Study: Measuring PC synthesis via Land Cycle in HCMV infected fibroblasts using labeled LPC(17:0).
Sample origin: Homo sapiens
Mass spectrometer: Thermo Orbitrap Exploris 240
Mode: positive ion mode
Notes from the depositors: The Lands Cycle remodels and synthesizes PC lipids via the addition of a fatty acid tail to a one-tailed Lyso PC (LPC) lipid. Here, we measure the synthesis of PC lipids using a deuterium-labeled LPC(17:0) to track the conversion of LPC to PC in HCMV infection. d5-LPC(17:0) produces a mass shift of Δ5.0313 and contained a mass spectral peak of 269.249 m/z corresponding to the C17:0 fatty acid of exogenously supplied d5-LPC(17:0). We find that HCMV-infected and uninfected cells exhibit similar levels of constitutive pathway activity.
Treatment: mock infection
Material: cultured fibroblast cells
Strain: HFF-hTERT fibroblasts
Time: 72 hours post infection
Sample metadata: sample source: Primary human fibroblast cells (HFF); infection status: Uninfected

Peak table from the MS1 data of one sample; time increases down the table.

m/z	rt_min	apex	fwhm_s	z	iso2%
529.4135	12.27	5.1e4	19	-	-
832.7745	12.27	4.2e4	6	-	-
712.6943	12.29	7.8e4	9	-	-
426.3425	12.29	4.6e4	6	-	-
517.2191	12.29	4.0e4	6	-	-
642.6176	12.30	2.0e5	4	1	-
990.9297	12.30	1.8e5	15	-	-
718.6503	12.30	6.6e4	6	-	-
684.6654	12.30	5.2e4	4	-	-
931.8502	12.31	2.9e5	13	-	-
820.7752	12.31	7.2e4	8	-	-
802.7432	12.31	4.4e4	4	-	-
1017.9490	12.31	4.0e4	5	-	-
756.6987	12.31	3.9e4	14	-	-
551.3557	12.32	4.3e4	9	-	-
1298.1750	12.33	6.4e4	4	1	-
886.7881	12.34	4.2e5	7	1	-
951.9108	12.34	2.9e5	6	-	-
931.7724	12.34	2.2e5	9	1	29
577.5194	12.34	1.0e5	6	-	-
1720.4667	12.34	8.3e4	4	1	-
949.7447	12.35	1.1e5	5	-	-
630.4785	12.35	1.1e5	23	-	-
371.3156	12.35	7.8e4	16	-	-
905.8714	12.35	5.1e4	6	-	-
465.2674	12.35	5.0e4	9	-	-
940.7195	12.35	4.2e4	4	-	-
897.7308	12.36	2.7e5	6	1	25
1015.9412	12.36	1.1e5	9	1	-
1064.8698	12.36	8.8e4	5	-	-
429.0886	12.36	8.5e4	13	-	-
906.2590	12.36	6.6e4	9	-	-
430.2586	12.36	4.7e4	6	-	-
601.4868	12.36	4.6e4	5	-	-
651.6073	12.36	4.1e4	4	-	-
1532.3570	12.37	1.6e5	3	1	40
741.5766	12.37	8.4e4	4	-	-
642.3425	12.37	5.9e4	71	-	-
295.1903	12.37	4.7e4	11	-	-
710.6809	12.38	3.1e5	5	1	-
689.5634	12.38	2.4e5	4	1	-
1319.2347	12.38	2.3e5	3	1	50
724.6970	12.38	1.2e5	4	1	-
927.9097	12.38	1.1e5	3	-	-
695.6459	12.38	1.0e5	5	1	-
1035.9149	12.38	8.1e4	4	-	-
646.4734	12.38	6.3e4	21	-	-
1063.8679	12.38	6.1e4	4	-	-
790.7439	12.38	6.1e4	6	-	-
764.6389	12.38	5.4e4	6	-	-
489.4152	12.38	5.3e4	41	-	-
447.1561	12.38	4.6e4	28	-	-
349.2589	12.38	4.5e4	9	-	-
720.4107	12.38	4.4e4	18	-	-
843.7415	12.39	1.5e5	6	1	-
965.8371	12.39	1.2e5	8	-	-
843.8167	12.39	1.1e5	3	1	-
221.1172	12.39	9.6e4	14	-	-
950.7482	12.39	6.2e4	7	-	-
1049.9306	12.39	6.2e4	9	-	-
976.8326	12.39	5.3e4	11	1	-
966.7345	12.39	4.4e4	3	-	-
1002.9297	12.39	4.1e4	3	-	-
503.4137	12.39	4.0e4	37	-	-
706.6494	12.40	7.5e4	4	-	-
791.7476	12.40	5.8e4	3	-	-
426.3423	12.40	4.6e4	7	-	-
537.5352	12.41	5.1e4	43	-	-
482.4049	12.42	4.7e4	9	-	-
919.7726	12.43	2.3e5	9	1	37
964.8328	12.43	9.3e4	9	-	-
877.7269	12.43	6.7e4	13	-	-
1003.9423	12.44	3.5e5	8	1	-
930.8378	12.44	2.8e5	17	-	-
923.7458	12.44	2.3e5	7	1	30
975.7594	12.44	8.7e4	6	1	-
1038.9336	12.44	7.6e4	8	-	-
808.7749	12.44	7.5e4	6	1	-
1048.9263	12.44	7.3e4	9	-	-
892.8688	12.44	7.3e4	6	1	-
846.7905	12.44	6.5e4	10	1	-
603.5345	12.44	5.4e4	10	-	-
991.9414	12.47	3.9e5	8	1	24
939.9107	12.47	2.3e5	4	1	-
953.8367	12.47	2.1e5	8	-	-
911.8794	12.47	9.8e4	4	-	-
957.7883	12.47	6.4e4	8	-	-
906.2593	12.47	5.5e4	21	-	-
764.7293	12.47	5.3e4	4	-	-
886.7347	12.47	4.8e4	3	-	-
741.7318	12.47	4.6e4	7	-	-
282.2792	12.47	4.0e4	6	-	-
906.8501	12.48	2.8e5	5	-	-
778.7434	12.48	2.0e5	5	1	18
1036.9261	12.48	1.7e5	7	1	-
694.6502	12.48	1.6e5	6	-	-
699.6050	12.48	1.5e5	6	1	-
958.7918	12.48	7.7e4	8	-	-
930.8843	12.48	5.2e4	16	-	-
658.4103	12.48	4.9e4	16	-	-
526.4311	12.48	4.1e4	12	-	-
872.8426	12.48	4.0e4	4	-	-
952.8327	12.50	1.8e5	9	-	-
1029.9573	12.51	8.6e4	9	1	-
946.7927	12.52	9.8e4	9	1	-
885.7318	12.52	7.1e4	6	-	-
439.4622	12.52	4.2e4	17	-	-
661.5896	12.53	1.9e5	9	1	-
656.6338	12.53	4.0e4	6	-	-
940.8325	12.54	4.0e5	9	1	-
1025.9302	12.54	2.4e5	8	1	-
1024.9262	12.54	2.3e5	9	-	-
918.8851	12.54	1.1e5	9	1	-
834.7905	12.54	1.1e5	9	1	-
945.7887	12.54	1.0e5	9	-	-
1795.4854	12.54	8.4e4	4	1	109
740.7282	12.54	7.9e4	9	-	-
504.3125	12.54	4.6e4	3	-	-
892.8250	12.55	4.1e5	8	-	-
839.7467	12.55	7.3e4	8	1	-
1317.1147	12.55	6.5e4	23	-	-
895.7731	12.57	4.1e5	7	-	-
1798.4826	12.57	6.8e4	4	1	-
911.7467	12.57	5.7e4	6	1	-
907.2602	12.57	4.4e4	56	1	-
857.8322	12.59	1.4e5	4	1	-
968.7700	12.59	1.1e5	13	1	-
941.9256	12.59	9.9e4	4	1	-
766.7438	12.59	8.6e4	8	1	-
979.8523	12.59	8.1e4	11	-	-
1052.8646	12.59	7.9e4	17	-	-
873.7314	12.59	6.0e4	4	-	-
1012.9262	12.60	3.5e5	12	1	37
973.7256	12.60	5.0e4	14	-	-
922.8758	12.61	3.4e5	8	1	20
894.8484	12.61	1.5e5	6	-	-
687.6052	12.61	1.2e5	8	1	-
933.8657	12.62	2.8e5	9	-	-
933.7881	12.62	1.8e5	11	1	-
978.8480	12.62	8.4e4	20	-	-
682.6499	12.62	6.1e4	9	1	-
1017.9578	12.63	1.2e5	6	1	44
967.8527	12.63	1.0e5	10	-	-
872.8064	12.63	4.4e4	9	-	-
861.8100	12.63	4.2e4	11	-	-
240.2685	12.64	8.3e4	6	-	-
804.7593	12.64	7.9e4	5	1	-
663.6066	12.64	6.5e4	7	1	-
725.6205	12.64	4.2e4	4	-	-
720.6659	12.65	6.7e4	4	1	-
426.3426	12.65	5.1e4	6	-	-
660.3531	12.65	4.3e4	48	-	-
921.7884	12.66	1.8e5	8	1	30
1005.9577	12.66	1.1e5	8	1	40
906.8841	12.66	9.9e4	6	1	-
822.7910	12.66	8.5e4	6	1	-
827.7460	12.66	6.1e4	6	1	-
1000.9261	12.67	3.8e5	8	1	46
967.9421	12.67	3.6e5	4	1	28
921.8655	12.67	3.3e5	8	-	-
920.8638	12.67	2.9e5	5	-	-
888.8036	12.67	1.4e5	5	1	-
966.8480	12.67	1.3e5	11	-	-
1318.1189	12.67	6.5e4	16	1	-
860.8064	12.67	6.2e4	11	-	-
1050.9418	12.67	6.1e4	8	1	47
371.1012	12.67	5.9e4	20	-	-
944.9013	12.67	5.8e4	18	1	-
925.8946	12.67	4.9e4	6	-	-
865.7624	12.67	4.9e4	9	1	-
899.7467	12.68	1.0e5	6	1	-
953.9264	12.68	8.9e4	5	1	-
701.2535	12.68	3.9e4	32	-	-
467.2211	12.69	4.6e4	186	-	-
689.6207	12.71	5.0e4	4	-	-
266.2843	12.72	5.2e4	3	-	-
954.8482	12.74	2.4e5	11	1	-
848.8069	12.74	1.8e5	8	-	-
1038.9420	12.74	1.6e5	9	1	-
932.9011	12.74	1.5e5	8	1	-
959.8043	12.74	7.0e4	8	1	46
915.8220	12.74	6.5e4	6	-	-
1044.9777	12.74	3.9e4	6	-	-
993.9577	12.75	1.9e5	6	1	30
853.7624	12.75	8.4e4	9	-	-
1870.4997	12.75	7.0e4	4	1	78
944.2689	12.75	5.1e4	3	-	-
909.8648	12.77	3.0e5	7	1	24
369.3516	12.77	2.7e5	8	-	-
947.8818	12.77	2.3e5	9	-	-
754.7433	12.77	1.9e5	5	1	-
225.0429	12.77	4.2e4	112	-	-
675.6052	12.78	3.4e5	5	1	15
925.7619	12.78	9.6e4	6	1	-
670.6492	12.78	8.2e4	4	1	-
854.7654	12.79	6.2e4	7	-	-
810.7907	12.79	4.1e4	5	-	-
871.8480	12.80	1.5e5	4	1	22
849.8101	12.80	1.2e5	8	-	-
1028.9505	12.80	5.4e4	11	1	-
223.0637	12.80	4.7e4	32	-	-
550.2174	12.80	4.2e4	19	-	-
871.7730	12.81	3.3e5	4	-	-
936.8938	12.81	2.7e5	6	1	28
942.8481	12.81	2.4e5	12	1	-
908.8648	12.81	1.8e5	4	-	-
1026.9415	12.81	1.3e5	11	-	-
955.9417	12.81	9.7e4	5	1	-
970.9168	12.81	7.8e4	7	1	-
947.8039	12.81	6.3e4	11	1	-
904.7459	12.81	4.9e4	17	-	-
918.8853	12.81	4.5e4	11	-	-
570.4576	12.81	4.2e4	75	-	-
457.1362	12.81	4.0e4	17	-	-
886.8224	12.82	9.2e4	6	1	-
891.7785	12.82	5.7e4	6	-	-
302.3054	12.82	3.9e4	13	-	-
701.6205	12.83	1.9e5	4	1	-
780.7593	12.84	2.0e5	5	1	-
696.6660	12.84	1.4e5	5	1	-
1027.9456	12.84	1.3e5	11	-	-
1019.9729	12.84	7.3e4	8	1	-
1031.9738	12.84	5.6e4	9	1	-
1064.9576	12.84	5.5e4	8	1	-
768.7077	12.84	4.2e4	29	-	-
920.9005	12.85	2.1e5	7	1	19
935.8038	12.85	1.7e5	9	1	34
958.9170	12.85	7.9e4	4	1	-
906.8838	12.85	6.7e4	4	-	-
836.8065	12.86	1.8e5	6	1	20
976.9262	12.87	3.3e5	8	1	35
897.8642	12.87	9.6e4	5	1	-
841.7623	12.87	9.5e4	6	1	-
981.9573	12.87	8.6e4	6	1	-
892.8330	12.88	3.9e5	7	1	33
254.2843	12.89	7.9e4	6	-	-
677.6207	12.90	5.5e4	4	-	-
874.8220	12.90	5.3e4	14	-	-
923.8810	12.94	1.2e5	10	1	-
968.8634	12.94	1.2e5	14	1	-
1053.9625	12.94	8.4e4	6	-	-
1345.1456	12.95	1.1e5	20	-	-
1007.9736	12.95	7.3e4	5	1	-
867.7780	12.95	7.2e4	8	-	-
1052.9580	12.95	5.7e4	10	-	-
1430.2439	12.95	5.1e4	4	-	-
1944.5213	12.95	4.3e4	3	1	101
806.7745	12.95	4.3e4	5	-	-
918.8486	12.96	2.7e5	9	1	-
1002.9420	12.96	2.1e5	6	1	38
946.9166	12.96	1.4e5	7	1	-
862.8219	12.96	1.3e5	7	1	-
923.8050	12.96	6.7e4	7	1	-
868.7815	13.00	4.2e4	8	-	-
956.8638	13.01	2.9e5	11	-	-
885.7883	13.01	2.0e5	5	1	30
1040.9575	13.01	1.6e5	9	1	-
922.8788	13.01	1.0e5	5	-	-
961.8198	13.01	6.4e4	9	1	-
546.3596	13.01	6.1e4	28	-	-
908.9008	13.01	5.9e4	6	1	-
950.9099	13.02	1.6e5	7	-	-
984.9329	13.02	8.8e4	6	1	-
995.8829	13.02	4.2e4	8	-	-
430.2588	13.03	4.1e4	15	-	-
957.8675	13.04	2.3e5	11	-	-
900.8383	13.04	1.3e5	6	1	-
905.7937	13.04	6.5e4	6	-	-
944.8636	13.05	2.3e5	8	1	-
1028.9572	13.05	1.7e5	6	1	38
949.8964	13.05	1.0e5	9	-	-
1346.1492	13.05	1.0e5	6	1	-
1431.2528	13.05	6.4e4	8	-	-
1429.2425	13.05	5.6e4	7	-	-
1066.9742	13.05	5.3e4	9	-	-
949.8197	13.05	5.2e4	8	1	-
1033.9906	13.05	5.0e4	6	-	-
1079.9783	13.05	4.2e4	9	-	-
934.9167	13.06	2.1e5	5	1	20
850.8225	13.06	1.4e5	6	1	26
855.7779	13.06	9.9e4	6	1	-
948.8935	13.06	7.8e4	9	-	-
972.9325	13.06	4.9e4	11	-	-
902.7297	13.06	4.3e4	38	-	-
993.9532	13.06	4.3e4	6	-	-
908.2585	13.06	3.9e4	56	-	-
911.8039	13.08	1.7e5	6	1	29
976.9259	13.10	1.2e5	6	1	-
832.7907	13.10	6.2e4	4	1	-
749.7004	13.10	4.8e4	4	-	-
970.8793	13.12	1.1e5	13	-	-
748.6971	13.12	5.2e4	5	-	-
1067.9774	13.12	5.0e4	9	1	-
1017.7871	13.13	5.5e4	4	2	-
1055.9777	13.14	4.1e4	9	-	-
888.8381	13.15	5.5e4	11	1	-
932.8642	13.16	3.3e5	9	1	-
960.9328	13.16	4.8e4	6	1	-
971.8834	13.17	8.5e4	13	-	-
876.8387	13.17	5.4e4	8	1	-
1016.9577	13.18	2.3e5	7	1	29
937.8204	13.18	9.4e4	6	1	-
1054.9729	13.18	5.3e4	12	-	-
844.7820	13.19	4.6e4	4	-	-
922.9159	13.21	1.1e5	5	1	-
894.8485	13.21	9.4e4	6	1	-
838.8223	13.21	8.7e4	4	1	-
914.8531	13.21	6.8e4	6	1	-
978.9423	13.22	7.3e4	5	1	-
998.9472	13.22	5.9e4	5	1	-
1044.9815	13.22	4.7e4	8	-	-
843.7775	13.22	4.3e4	6	-	-
959.8830	13.23	2.1e5	13	-	-
964.8382	13.25	4.6e4	11	-	-
948.9325	13.26	6.8e4	6	1	-
1042.9734	13.27	1.2e5	9	1	-
920.8642	13.27	7.1e4	9	1	-
963.8360	13.27	4.4e4	9	-	-
869.7932	13.28	4.8e4	4	1	-
1005.9622	13.28	4.3e4	8	-	-
1056.2961	13.29	8.8e4	4	2	-
864.8381	13.29	8.6e4	6	1	-
729.6515	13.29	5.5e4	4	1	-
724.6970	13.29	4.5e4	5	1	-
369.3516	13.30	4.0e4	9	-	-
808.7907	13.31	6.1e4	5	1	-
1373.1777	13.33	1.2e5	16	-	-
946.8793	13.34	1.2e5	8	-	-
1376.1945	13.34	7.7e4	9	-	-
1030.9736	13.34	7.1e4	6	-	-
1068.9898	13.34	5.3e4	9	1	65
947.8837	13.35	1.2e5	8	1	-
1457.2725	13.35	6.0e4	5	1	84
902.8542	13.35	5.4e4	4	1	-
986.9487	13.35	4.9e4	7	1	-
1031.9770	13.36	7.5e4	5	1	-
890.8533	13.36	4.6e4	6	1	-
1374.1815	13.37	9.2e4	16	1	-
974.9475	13.37	5.7e4	6	1	-
852.8379	13.40	6.0e4	5	1	-
532.4478	13.40	4.8e4	11	-	-
913.8198	13.41	1.6e5	4	1	29
972.8950	13.42	1.5e5	9	1	-
978.9417	13.42	1.4e5	4	1	-
1056.9892	13.42	9.7e4	6	1	45
936.9326	13.42	8.0e4	4	1	-
950.9105	13.42	7.7e4	6	1	-
977.9277	13.42	3.9e4	9	-	-
1091.8078	13.46	6.5e4	4	2	-
934.8795	13.48	1.6e5	9	1	-
1018.9739	13.48	9.5e4	6	1	36
962.9485	13.48	4.4e4	4	-	-
940.8337	13.48	4.0e4	21	-	-
998.9111	13.51	4.2e4	12	1	-
776.7283	13.54	7.2e4	4	1	-
860.8218	13.54	4.9e4	4	1	-
756.6983	13.54	4.2e4	6	-	-
961.8986	13.55	2.2e5	11	-	-
1044.9889	13.55	1.6e5	6	1	38
1402.2117	13.55	7.9e4	21	-	-
966.8518	13.55	5.4e4	10	1	-
965.8510	13.55	5.0e4	8	-	-
1128.8157	13.62	5.6e4	4	2	-
991.8675	13.62	3.9e4	9	-	-
1071.0056	13.64	8.9e4	6	1	33
1401.2088	13.64	8.9e4	20	-	-
1404.2259	13.65	4.7e4	16	-	-
1487.3161	13.65	4.7e4	14	-	-
492.4279	13.65	4.0e4	6	-	-
1403.2210	13.70	6.8e4	15	-	-
975.9145	13.71	5.1e4	9	-	-
1059.0046	13.72	4.3e4	8	1	-
752.7282	13.73	1.3e5	5	1	-
836.8216	13.73	1.3e5	6	1	20
757.6834	13.73	1.2e5	5	1	-
369.3516	13.73	6.5e4	6	-	-
974.9102	13.74	6.7e4	8	-	-
441.2976	13.78	8.8e4	265	-	-
504.3127	13.78	4.6e4	80	-	-
1085.0209	13.79	5.7e4	6	1	-
1001.9307	13.79	5.5e4	6	1	-
1000.9263	13.79	5.1e4	6	-	-
1165.8251	13.79	4.9e4	4	2	-
947.8836	13.79	4.1e4	4	-	-
778.7439	13.81	4.5e4	6	-	-
963.9139	13.85	9.7e4	8	-	-
1047.0051	13.85	5.4e4	6	1	-
979.8559	13.85	4.3e4	14	-	-
1074.0246	13.90	5.3e4	8	-	-
1202.8349	13.92	4.6e4	4	2	-
1073.0204	13.93	6.0e4	8	-	-
989.9294	13.94	9.4e4	11	-	-
1429.2394	13.99	7.9e4	11	1	93
1014.9423	13.99	6.4e4	7	1	-
1513.3339	13.99	4.6e4	3	1	-
1099.0366	13.99	4.3e4	6	1	-
630.5572	14.00	4.0e4	5	-	-
1239.8446	14.06	4.1e4	5	2	-
447.1562	14.09	4.0e4	47	-	-
550.2173	14.13	4.1e4	9	-	-
